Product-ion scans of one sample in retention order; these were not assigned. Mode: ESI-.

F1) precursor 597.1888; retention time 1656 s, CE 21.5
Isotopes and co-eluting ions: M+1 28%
#m/z	height
94.904	36
100.932	240
112.984	149
115.919	425
158.974	1000
356.848	35
466.680	42
483.232	36

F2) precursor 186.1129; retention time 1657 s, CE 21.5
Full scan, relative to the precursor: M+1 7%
#m/z	height
70.916	33
70.921	55
115.919	20
125.096	594
127.888	32
139.888	45
141.903	43
142.094	18
142.897	128
143.070	17
158.892	194
186.113	1000

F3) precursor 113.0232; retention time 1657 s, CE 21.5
#m/z	height
68.994	1000

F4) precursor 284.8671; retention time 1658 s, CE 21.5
#m/z	height
112.984	77
158.890	107
252.877	1000
284.868	25

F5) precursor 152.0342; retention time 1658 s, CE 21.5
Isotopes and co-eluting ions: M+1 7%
#m/z	height
78.957	44
108.044	56
109.029	43
124.038	49
152.034	1000

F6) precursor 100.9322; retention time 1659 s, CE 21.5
#m/z	height
57.033	19
100.932	1000

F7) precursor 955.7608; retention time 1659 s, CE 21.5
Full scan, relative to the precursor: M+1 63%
#m/z	height
103.946	434
114.916	385
144.018	415
353.340	1000
422.152	417
512.872	478
518.024	496
715.822	508

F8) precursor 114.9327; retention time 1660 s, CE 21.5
#m/z	height
68.994	721
71.013	71
71.049	58
88.025	44
97.930	57
99.924	474
114.933	1000

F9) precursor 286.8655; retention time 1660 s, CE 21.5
#m/z	height
111.923	47
112.984	281
129.949	46
140.056	43
160.888	125
169.981	47
254.875	1000

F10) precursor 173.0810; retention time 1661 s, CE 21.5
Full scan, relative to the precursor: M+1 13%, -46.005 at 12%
#m/z	height
59.012	67
78.953	35
99.924	23
111.080	608
112.984	41
116.927	30
127.111	28
128.880	29
129.054	46
129.091	62
129.878	176
155.071	30
156.894	26
173.081	1000

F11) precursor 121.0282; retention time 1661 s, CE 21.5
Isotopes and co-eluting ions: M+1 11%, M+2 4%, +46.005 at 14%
#m/z	height
50.918	21
80.980	20
94.029	30
121.028	1000

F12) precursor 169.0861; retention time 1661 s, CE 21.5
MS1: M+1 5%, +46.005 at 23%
#m/z	height
54.074	39
71.049	56
85.995	33
97.064	79
123.080	49
125.059	107
125.096	1000
134.864	53
169.086	396

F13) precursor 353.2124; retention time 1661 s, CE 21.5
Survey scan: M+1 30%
#m/z	height
53.002	18
70.960	94
149.133	16
207.118	18
284.248	18
353.212	1000

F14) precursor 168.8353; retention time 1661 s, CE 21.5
#m/z	height
71.025	151
71.049	48
97.064	69
123.080	28
125.059	65
125.096	789
168.835	1000

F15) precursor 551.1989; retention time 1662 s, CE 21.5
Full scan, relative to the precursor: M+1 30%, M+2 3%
#m/z	height
68.994	104
112.984	1000

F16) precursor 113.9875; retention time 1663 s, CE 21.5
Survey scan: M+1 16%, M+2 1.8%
#m/z	height
57.033	36
59.049	51
68.994	1000
69.998	865
97.930	38
113.988	186

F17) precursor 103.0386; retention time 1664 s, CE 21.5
#m/z	height
57.033	1000
59.049	255
61.987	152
103.039	373

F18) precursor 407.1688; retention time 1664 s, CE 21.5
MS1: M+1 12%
#m/z	height
68.994	78
70.057	240
70.061	146
84.092	42
103.945	36
112.984	1000
142.125	60

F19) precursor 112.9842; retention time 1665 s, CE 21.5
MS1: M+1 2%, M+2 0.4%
#m/z	height
68.994	1000
112.984	96

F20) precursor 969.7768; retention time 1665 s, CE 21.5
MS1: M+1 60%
#m/z	height
96.110	642
114.059	718
182.957	757
296.691	853
367.358	960
439.082	1000
735.546	874

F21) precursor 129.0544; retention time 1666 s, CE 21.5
#m/z	height
70.974	1000
85.028	935
100.854	212
101.023	269
129.055	315

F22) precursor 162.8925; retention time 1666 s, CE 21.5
#m/z	height
83.013	18
118.991	57
119.049	72
120.968	19
135.007	23
157.111	18
162.893	1000

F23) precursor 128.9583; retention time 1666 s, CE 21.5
#m/z	height
85.028	1000
101.023	431

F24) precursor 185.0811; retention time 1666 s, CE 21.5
#m/z	height
59.012	54
66.039	57
70.883	272
76.017	48
97.064	59
123.080	108
125.096	274
138.889	125
140.899	632
141.091	805
141.904	73
156.894	1000
185.081	638

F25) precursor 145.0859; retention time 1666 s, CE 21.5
#m/z	height
83.049	242
99.080	121
99.924	73
99.966	38
100.932	359
101.059	307
101.932	53
108.908	29
115.919	1000
116.919	120
116.927	47
128.994	30
145.086	249

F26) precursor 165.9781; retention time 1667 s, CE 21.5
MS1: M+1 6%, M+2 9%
#m/z	height
52.987	6
118.961	6
134.005	13
145.088	7
160.931	6
165.978	1000

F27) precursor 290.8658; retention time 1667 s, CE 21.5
#m/z	height
112.984	54
134.036	30
164.889	96
213.883	28
258.848	31
258.876	1000
290.867	30

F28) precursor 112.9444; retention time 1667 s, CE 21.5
#m/z	height
59.049	21
68.994	1000

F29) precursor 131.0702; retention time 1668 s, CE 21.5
#m/z	height
60.029	123
85.064	424
87.044	1000
90.067	105
99.924	173
113.084	110
113.925	247
131.070	796

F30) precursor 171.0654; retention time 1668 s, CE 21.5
#m/z	height
76.956	85
99.080	71
109.064	120
112.984	205
127.075	1000
127.111	126
171.065	414

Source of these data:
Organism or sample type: Solanum lycopersicum
MS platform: Thermo Q Exactive Plus Orbitrap
Preparation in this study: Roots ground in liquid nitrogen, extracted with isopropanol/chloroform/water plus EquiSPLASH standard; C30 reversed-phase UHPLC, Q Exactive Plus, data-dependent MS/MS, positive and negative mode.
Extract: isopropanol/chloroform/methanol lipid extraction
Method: C30 reversed phase, negative mode
Material: roots
Treatment: hypoxia (48 h waterlogging)
Strain: Moneymaker
Title: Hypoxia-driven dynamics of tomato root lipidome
